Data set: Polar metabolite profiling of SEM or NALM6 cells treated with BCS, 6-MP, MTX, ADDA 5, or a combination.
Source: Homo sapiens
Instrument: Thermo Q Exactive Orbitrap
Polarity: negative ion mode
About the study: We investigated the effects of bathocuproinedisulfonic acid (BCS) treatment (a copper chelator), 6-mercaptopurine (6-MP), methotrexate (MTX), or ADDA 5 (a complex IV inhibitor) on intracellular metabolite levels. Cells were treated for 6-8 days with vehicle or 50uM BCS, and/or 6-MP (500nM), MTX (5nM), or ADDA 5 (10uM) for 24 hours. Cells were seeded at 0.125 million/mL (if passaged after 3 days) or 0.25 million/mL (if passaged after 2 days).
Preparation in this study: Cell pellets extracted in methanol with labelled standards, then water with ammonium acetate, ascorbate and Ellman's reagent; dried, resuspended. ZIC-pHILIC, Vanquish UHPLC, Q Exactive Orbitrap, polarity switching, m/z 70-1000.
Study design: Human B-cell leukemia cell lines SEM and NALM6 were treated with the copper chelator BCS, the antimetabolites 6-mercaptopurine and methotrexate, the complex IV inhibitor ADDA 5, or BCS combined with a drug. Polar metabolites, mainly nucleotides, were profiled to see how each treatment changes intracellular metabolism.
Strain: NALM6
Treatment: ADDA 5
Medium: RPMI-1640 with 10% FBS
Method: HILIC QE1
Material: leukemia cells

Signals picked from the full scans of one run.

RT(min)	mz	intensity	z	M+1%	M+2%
0.28	257.982	7.6e5	1	14	10
0.68	80.965	2.0e6	-	-	-
0.85	73.017	3.2e6	-	-	-
0.85	105.019	2.4e6	-	-	-
0.85	88.988	1.3e6	-	-	-
0.85	129.031	6.6e5	-	-	-
0.92	135.030	2.7e6	-	-	-
1.03	76.988	3.9e6	-	-	-
1.08	105.019	2.2e6	-	-	-
1.11	169.992	3.5e6	-	-	-
1.11	85.004	1.8e6	-	-	-
1.11	99.009	8.3e5	-	-	-
1.38	80.965	2.5e6	-	-	-
1.51	169.992	3.5e6	-	-	-
1.65	76.970	5.9e5	-	-	-
1.65	100.986	4.6e5	-	-	-
1.68	172.958	8.0e5	-	-	-
1.73	85.004	1.8e6	-	-	-
1.79	105.019	1.7e6	-	-	-
1.84	484.307	1.6e6	-	-	-
1.86	534.304	5.5e5	1	23	-
1.86	655.307	4.2e5	-	-	-
1.92	325.185	3.8e6	1	30	9
1.92	788.546	3.2e6	1	53	15
1.92	248.080	2.2e6	-	-	-
1.92	766.541	2.0e6	1	53	-
1.92	654.304	2.0e6	-	-	-
1.92	265.148	2.0e6	1	12	-
1.92	883.536	1.8e6	-	-	-
1.92	760.515	1.8e6	-	-	-
1.92	227.202	1.6e6	-	-	-
1.92	747.520	1.4e6	1	73	-
1.92	792.541	1.2e6	-	-	-
1.92	812.546	1.1e6	-	-	-
1.92	836.544	9.6e5	1	62	-
1.92	242.177	9.5e5	-	-	-
1.92	269.249	9.3e5	-	-	-
1.92	888.570	8.9e5	-	-	-
1.92	722.514	8.4e5	-	-	-
1.92	786.531	7.1e5	-	-	-
1.92	422.959	6.2e5	-	-	-
1.92	764.525	6.2e5	-	-	-
1.92	773.536	5.9e5	-	-	-
1.92	350.013	5.8e5	-	-	-
1.92	253.218	5.4e5	-	-	-
1.92	833.520	5.0e5	-	-	-
1.92	626.272	4.8e5	-	-	-
1.92	269.213	4.4e5	-	-	-
1.94	311.169	3.2e6	1	30	-
1.94	281.249	1.8e6	1	23	-
1.94	297.154	1.4e6	1	22	-
1.94	268.984	8.0e5	-	-	-
1.94	241.218	5.0e5	-	-	-
1.94	312.292	4.4e5	-	-	-
1.95	169.992	7.3e6	-	-	-
1.95	152.989	5.7e6	-	-	-
1.95	308.982	4.3e6	-	-	-
1.95	820.573	3.2e6	-	-	-
1.95	394.007	2.7e6	-	-	-
1.95	447.135	2.6e6	1	19	-
1.95	379.027	2.3e6	-	-	-
1.95	123.999	2.2e6	-	-	-
1.95	224.003	2.2e6	-	-	-
1.95	410.002	2.0e6	-	-	-
1.95	348.038	2.0e6	1	19	-
1.95	339.200	1.6e6	1	15	-
1.95	379.040	1.4e6	-	-	-
1.95	185.969	1.3e6	-	-	-
1.95	151.981	1.2e6	-	-	-
1.95	423.036	1.0e6	-	-	-
1.95	337.013	7.5e5	-	-	-
1.95	334.002	7.2e5	-	-	-
1.95	482.255	7.0e5	2	48	-
1.95	456.965	6.5e5	-	-	-
1.95	181.992	6.1e5	-	-	-
1.95	171.988	5.9e5	-	-	-
1.95	257.990	5.6e5	-	-	-
1.95	163.077	5.3e5	-	-	-
1.95	225.011	5.0e5	-	-	-
1.95	439.995	4.8e5	-	-	-
1.95	485.310	4.6e5	-	-	-
1.95	289.024	4.2e5	-	-	-
1.97	258.008	5.8e6	1	8	-
1.97	260.993	4.1e6	-	-	-
1.97	245.972	3.1e6	-	-	-
1.97	154.981	1.2e6	-	-	-
1.97	290.991	6.6e5	-	-	-
1.97	289.998	6.1e5	-	-	-
1.97	229.977	4.5e5	-	-	-
1.99	698.008	1.5e6	-	-	-
1.99	341.061	1.0e6	-	-	-
1.99	683.017	6.3e5	-	-	-
1.99	251.096	5.5e5	-	-	-
2.00	150.015	5.7e5	-	-	-
2.03	454.969	7.0e6	1	23	-
2.03	265.029	6.2e6	1	11	-
2.03	277.181	4.6e6	1	21	-
2.03	276.988	4.0e6	-	-	-
2.03	408.981	3.7e6	1	18	38
2.03	275.980	3.5e6	-	-	-
